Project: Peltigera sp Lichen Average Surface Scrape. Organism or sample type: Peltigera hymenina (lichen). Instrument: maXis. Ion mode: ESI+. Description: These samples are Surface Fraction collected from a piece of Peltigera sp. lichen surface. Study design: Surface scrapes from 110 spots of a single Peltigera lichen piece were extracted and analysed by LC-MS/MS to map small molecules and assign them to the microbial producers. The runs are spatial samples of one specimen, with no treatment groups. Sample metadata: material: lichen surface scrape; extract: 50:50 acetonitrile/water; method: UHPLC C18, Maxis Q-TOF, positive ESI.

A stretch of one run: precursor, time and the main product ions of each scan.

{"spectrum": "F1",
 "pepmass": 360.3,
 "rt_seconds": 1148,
 "peak_list": {"91.0": 42, "101.5": 49, "138.8": 40, "159.0": 208, "159.5": 46, "190.2": 47, "191.0": 58, "227.0": 372, "244.8": 44, "246.2": 41, "275.0": 41, "281.0": 42, "291.3": 44, "318.0": 42, "320.3": 40, "340.4": 42, "358.4": 57, "360.3": 999}}

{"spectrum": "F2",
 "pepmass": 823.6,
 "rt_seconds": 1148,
 "peak_list": {"90.9": 54, "130.5": 48, "159.0": 57, "162.9": 44, "197.0": 45, "216.7": 44, "217.0": 43, "219.1": 46, "227.0": 63, "369.1": 47, "417.9": 43, "483.9": 43, "597.0": 43, "684.2": 51, "696.4": 54, "753.5": 51, "823.6": 999, "823.7": 317}}

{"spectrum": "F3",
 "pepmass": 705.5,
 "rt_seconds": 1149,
 "peak_list": {"159.0": 181, "227.0": 141, "260.1": 60, "301.2": 88, "337.9": 64, "362.9": 146, "363.0": 57, "366.1": 57, "430.9": 77, "491.4": 58, "515.2": 59, "562.5": 57, "566.9": 61, "641.5": 71, "702.6": 71, "703.6": 68, "705.5": 999, "705.6": 64}}

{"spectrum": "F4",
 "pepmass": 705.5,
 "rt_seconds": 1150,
 "peak_list": {"76.1": 68, "159.0": 118, "173.1": 91, "194.6": 59, "226.9": 389, "312.3": 60, "362.9": 85, "428.1": 59, "430.9": 229, "431.9": 96, "433.1": 64, "620.3": 68, "685.7": 101, "686.6": 89, "703.5": 67, "703.7": 75, "705.5": 999, "705.6": 78}}

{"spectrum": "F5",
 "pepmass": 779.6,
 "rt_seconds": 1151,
 "peak_list": {"83.6": 39, "118.1": 38, "217.1": 55, "226.9": 102, "252.9": 41, "327.2": 39, "363.3": 40, "437.2": 54, "441.3": 78, "442.3": 38, "477.1": 42, "498.9": 43, "728.7": 45, "775.6": 45, "777.5": 40, "777.7": 40, "779.6": 999, "779.7": 48}}

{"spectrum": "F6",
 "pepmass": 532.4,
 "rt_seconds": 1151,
 "peak_list": {"173.1": 118, "191.0": 102, "214.0": 114, "227.0": 277, "327.2": 161, "361.3": 120, "423.9": 128, "458.3": 116, "472.4": 114, "475.4": 106, "483.5": 102, "496.3": 102, "512.4": 126, "529.4": 516, "529.9": 126, "530.4": 253, "530.4": 222, "532.4": 999}}

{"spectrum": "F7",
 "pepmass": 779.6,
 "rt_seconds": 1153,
 "peak_list": {"153.4": 102, "159.0": 82, "193.9": 78, "227.0": 313, "266.0": 122, "345.3": 66, "362.9": 81, "406.3": 69, "422.3": 71, "431.9": 66, "463.2": 71, "565.4": 75, "599.8": 84, "765.2": 72, "775.5": 77, "776.5": 74, "777.6": 71, "779.5": 999}}

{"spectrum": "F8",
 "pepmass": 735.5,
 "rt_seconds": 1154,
 "peak_list": {"157.0": 49, "158.5": 44, "159.0": 47, "227.0": 68, "374.0": 36, "381.2": 38, "463.2": 51, "464.2": 38, "489.9": 49, "537.0": 36, "650.5": 40, "713.7": 44, "715.7": 39, "731.7": 46, "731.7": 44, "733.5": 46, "735.3": 45, "735.5": 999}}

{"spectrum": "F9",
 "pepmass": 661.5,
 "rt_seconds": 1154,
 "peak_list": {"96.8": 82, "217.1": 71, "227.0": 197, "354.4": 114, "379.7": 68, "395.3": 76, "494.3": 71, "505.5": 67, "523.3": 70, "552.3": 74, "599.5": 70, "628.9": 67, "658.4": 68, "659.6": 89, "659.6": 91, "661.3": 71, "661.5": 999, "661.6": 84}}

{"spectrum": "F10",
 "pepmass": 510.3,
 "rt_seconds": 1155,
 "peak_list": {"122.7": 121, "167.0": 100, "180.4": 94, "227.0": 113, "326.8": 96, "352.2": 94, "433.0": 105, "441.3": 282, "446.3": 107, "454.3": 94, "469.4": 92, "491.7": 94, "495.4": 115, "507.4": 113, "508.4": 96, "508.4": 115, "510.3": 130, "510.3": 999}}

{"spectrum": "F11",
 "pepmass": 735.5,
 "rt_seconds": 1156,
 "peak_list": {"130.0": 64, "217.1": 67, "226.9": 83, "251.2": 40, "358.3": 40, "375.3": 42, "389.2": 45, "455.3": 48, "465.2": 41, "466.2": 41, "599.2": 46, "601.2": 45, "628.6": 41, "714.7": 49, "733.5": 49, "733.6": 49, "733.7": 64, "735.5": 999}}

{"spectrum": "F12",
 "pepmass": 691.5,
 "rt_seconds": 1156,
 "peak_list": {"165.1": 72, "218.9": 70, "325.2": 68, "430.9": 75, "518.5": 68, "533.5": 81, "534.5": 100, "543.5": 68, "671.6": 66, "673.7": 125, "675.7": 79, "688.6": 72, "689.5": 79, "689.6": 122, "691.3": 89, "691.5": 999, "691.6": 96, "691.8": 73}}
